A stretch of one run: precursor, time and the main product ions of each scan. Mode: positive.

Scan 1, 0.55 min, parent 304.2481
[111.1164, 100] [69.0700, 79] [55.0548, 13] [199.1685, 11] [53.0023, 5] [83.0858, 4]

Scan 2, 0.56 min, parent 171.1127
[125.1077, 100] [171.1134, 86] [72.0445, 30] [89.0707, 12] [108.0804, 11] [55.0543, 10] [84.0809, 9] [57.0573, 8] [100.1124, 3]

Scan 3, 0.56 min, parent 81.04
[54.0343, 100] [53.9978, 43]

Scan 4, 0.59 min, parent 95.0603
[53.9978, 100] [54.0343, 64] [95.0602, 39]

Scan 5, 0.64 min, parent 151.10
[127.9956, 100] [64.9275, 57] [89.0595, 26] [123.9648, 6] [84.9312, 6] [80.0831, 5] [69.9865, 5] [62.9710, 5] [63.0407, 4]

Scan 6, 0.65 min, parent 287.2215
[111.1162, 100] [69.0699, 74] [55.0547, 12] [113.4178, 6] [67.7868, 6] [68.1562, 6] [53.2694, 5] [67.1133, 5] [54.4842, 5] [56.6592, 5] [52.3550, 5]

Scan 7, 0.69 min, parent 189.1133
[107.0603, 100] [189.1126, 57] [66.0341, 43] [148.0869, 34] [62.9819, 27] [64.9274, 9] [106.9040, 7] [57.0092, 5]

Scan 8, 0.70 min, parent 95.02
[53.9977, 100] [54.0343, 82] [68.0496, 4]

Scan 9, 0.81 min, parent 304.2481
[111.1164, 100] [69.0700, 80] [199.1685, 13] [55.0544, 11] [53.0023, 5] [83.0858, 3]

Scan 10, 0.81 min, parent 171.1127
[125.1076, 100] [171.1132, 74] [72.0445, 30] [89.0708, 14] [57.0574, 10] [108.0805, 9] [55.0547, 9] [84.0810, 7] [100.1125, 7] [83.0851, 4]

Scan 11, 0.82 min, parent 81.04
[54.0343, 100] [53.9977, 42]

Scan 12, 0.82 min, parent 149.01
[125.9976, 100] [62.9294, 46] [121.9667, 9] [59.0494, 4] [73.0650, 4]

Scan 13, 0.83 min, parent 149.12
[125.9977, 100] [62.9294, 50] [121.9667, 10] [73.0650, 10] [59.0494, 4] [123.9819, 3]

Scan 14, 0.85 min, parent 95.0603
[53.9978, 100] [54.0343, 79] [95.0601, 44] [68.0497, 4]

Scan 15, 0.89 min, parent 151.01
[127.9956, 100] [64.9276, 40] [89.0596, 22] [151.0114, 18]

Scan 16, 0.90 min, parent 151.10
[127.9956, 100] [64.9275, 43] [89.0596, 10] [123.9649, 7]

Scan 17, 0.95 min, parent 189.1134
[107.0606, 100] [189.1125, 46] [66.0342, 46] [148.0870, 35] [62.9819, 26] [123.9649, 7] [110.1310, 5] [104.0007, 5] [69.9588, 5]

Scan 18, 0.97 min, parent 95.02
[53.9978, 100] [54.0343, 74] [68.0497, 12]

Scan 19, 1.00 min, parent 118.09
[58.0651, 100] [59.0730, 39] [112.1366, 14]

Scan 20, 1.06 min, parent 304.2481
[111.1164, 100] [69.0700, 71] [199.1684, 12] [55.0547, 10] [53.0024, 5]

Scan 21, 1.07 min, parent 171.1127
[125.1076, 100] [171.1133, 77] [72.0445, 28] [89.0709, 16] [108.0805, 10] [57.0574, 10] [55.0543, 9] [84.0810, 8] [100.1115, 4] [114.0923, 3] [83.0858, 3]

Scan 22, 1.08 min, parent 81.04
[54.0343, 100] [53.9977, 30]

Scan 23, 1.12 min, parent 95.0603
[53.9977, 100] [54.0342, 72] [95.0599, 46] [68.0496, 9]

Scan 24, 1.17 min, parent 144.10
[144.1013, 100] [84.0807, 14] [58.0651, 14] [78.9639, 2]

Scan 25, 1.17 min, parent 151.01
[127.9956, 100] [64.9273, 45] [89.0596, 30] [151.0114, 27] [138.0109, 6] [138.0002, 6]

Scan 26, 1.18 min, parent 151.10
[127.9955, 100] [64.9275, 68] [89.0596, 12] [138.0217, 6] [69.8867, 6] [113.1274, 5]

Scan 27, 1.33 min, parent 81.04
[54.0343, 100] [53.9978, 43]

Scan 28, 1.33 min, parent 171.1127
[125.1075, 100] [171.1132, 75] [72.0444, 26] [89.0707, 13] [57.0574, 12] [55.0547, 11] [84.0810, 10] [83.0858, 8] [108.0805, 4] [100.1115, 3]

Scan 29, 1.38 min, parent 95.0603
[53.9978, 100] [54.0343, 87] [95.0602, 44] [68.0496, 3] [67.0289, 3]

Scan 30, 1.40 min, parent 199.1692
[69.0701, 100] [111.1165, 65] [55.0543, 13] [158.1549, 9] [53.0023, 8] [74.0964, 4] [83.0858, 4]

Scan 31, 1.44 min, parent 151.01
[127.9956, 100] [64.9274, 51] [89.0596, 23] [151.0114, 10] [123.9649, 6] [74.9679, 5] [51.9535, 4] [57.0639, 4]

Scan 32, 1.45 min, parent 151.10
[127.9954, 100] [64.9274, 49] [89.0595, 12] [62.9838, 4]

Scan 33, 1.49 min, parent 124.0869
[124.0866, 100] [83.0607, 26] [80.0491, 5] [59.0636, 5]

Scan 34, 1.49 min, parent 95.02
[53.9978, 100] [54.0343, 68] [68.0496, 4]

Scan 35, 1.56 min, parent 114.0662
[114.0657, 100] [86.0597, 12] [86.0708, 10] [104.0812, 2] [72.0444, 1]

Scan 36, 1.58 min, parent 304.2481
[111.1164, 100] [69.0700, 76] [199.1682, 12] [55.0544, 11] [53.0024, 6]

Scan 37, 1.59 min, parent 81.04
[54.0343, 100] [53.9978, 35]

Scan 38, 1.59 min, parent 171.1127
[125.1078, 100] [171.1135, 80] [72.0447, 28] [89.0708, 15] [55.0544, 11] [108.0805, 9] [57.0574, 9] [84.0802, 8]

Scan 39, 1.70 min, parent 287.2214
[69.0701, 100] [111.1163, 98] [55.0547, 13] [151.1893, 6]

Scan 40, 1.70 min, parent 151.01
[127.9955, 100] [64.9273, 61] [89.0595, 15] [151.0131, 14] [123.9649, 7] [72.9200, 5] [71.9657, 5] [98.1182, 5] [78.9326, 5]

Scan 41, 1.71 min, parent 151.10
[127.9956, 100] [64.9275, 59] [89.0595, 28]

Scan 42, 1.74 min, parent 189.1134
[107.0602, 100] [189.1126, 70] [66.0340, 55] [148.0869, 40] [62.9819, 37] [64.9274, 7] [131.0931, 7]

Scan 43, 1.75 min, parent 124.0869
[124.0864, 100] [83.0607, 11] [83.0456, 4] [75.0042, 4]

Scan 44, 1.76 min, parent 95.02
[53.9978, 100] [54.0343, 72] [68.0496, 4]

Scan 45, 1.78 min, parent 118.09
[118.0861, 100] [58.0651, 39] [59.0730, 15] [86.9248, 6] [63.0664, 5]

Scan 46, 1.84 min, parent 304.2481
[111.1165, 100] [69.0701, 80] [199.1686, 13] [55.0544, 12] [53.0025, 5]

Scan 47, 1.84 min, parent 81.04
[54.0343, 100] [53.9978, 37]

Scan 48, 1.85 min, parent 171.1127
[125.1077, 100] [171.1134, 64] [72.0445, 20] [89.0707, 11] [84.0810, 10] [57.0574, 9] [55.0547, 9] [108.0805, 6]

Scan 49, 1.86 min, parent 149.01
[125.9976, 100] [62.9294, 60] [149.0140, 25] [73.0650, 12] [121.9668, 6] [59.0494, 4]

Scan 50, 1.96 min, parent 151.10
[127.9954, 100] [64.9275, 54] [89.0596, 14] [123.9636, 7] [77.8960, 5] [50.0527, 5]

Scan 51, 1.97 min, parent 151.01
[127.9955, 100] [64.9275, 60] [89.0596, 26] [151.0114, 10]

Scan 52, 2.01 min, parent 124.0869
[124.0866, 100] [83.0607, 18] [96.0452, 5] [71.9258, 4] [52.0157, 4]

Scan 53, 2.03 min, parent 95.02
[53.9978, 100] [54.0343, 88] [68.0497, 4] [67.0294, 3]

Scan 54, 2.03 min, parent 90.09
[72.0811, 100] [90.0914, 48] [70.0650, 14]

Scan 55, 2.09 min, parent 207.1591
[89.0596, 100] [57.0701, 35] [124.0867, 18] [55.0543, 18] [165.1130, 17] [133.0859, 16] [83.0600, 15] [101.0964, 14] [151.0959, 10] [107.0698, 5] [148.0869, 5] [107.0604, 4] [83.0851, 4] [53.0023, 4] [73.0650, 4]

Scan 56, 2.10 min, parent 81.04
[54.0343, 100] [53.9978, 33]

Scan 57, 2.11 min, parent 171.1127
[125.1075, 100] [171.1131, 69] [72.0445, 27] [89.0706, 12] [55.0547, 10] [108.0804, 8] [84.0809, 8] [57.0573, 7] [83.0858, 4] [100.1124, 3] [69.0699, 3]

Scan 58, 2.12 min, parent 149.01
[125.9977, 100] [62.9295, 48] [149.0127, 20] [73.0649, 12] [121.9654, 4]

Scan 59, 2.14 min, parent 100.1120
[83.0858, 100] [55.0547, 90] [100.1124, 29] [58.0290, 16]

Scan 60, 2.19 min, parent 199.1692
[69.0700, 100] [111.1165, 73] [55.0544, 16] [53.0027, 10] [158.1549, 10] [83.0851, 3]

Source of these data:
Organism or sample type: Homo sapiens
Instrument: Q Exactive
Sample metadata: extract: chloroform/methanol/water (1:3:1); method: pHILIC, Q Exactive, positive mode MS/MS; material: urine; clinical group: resistant hypertension patients; smoking: NonSmoker
Title: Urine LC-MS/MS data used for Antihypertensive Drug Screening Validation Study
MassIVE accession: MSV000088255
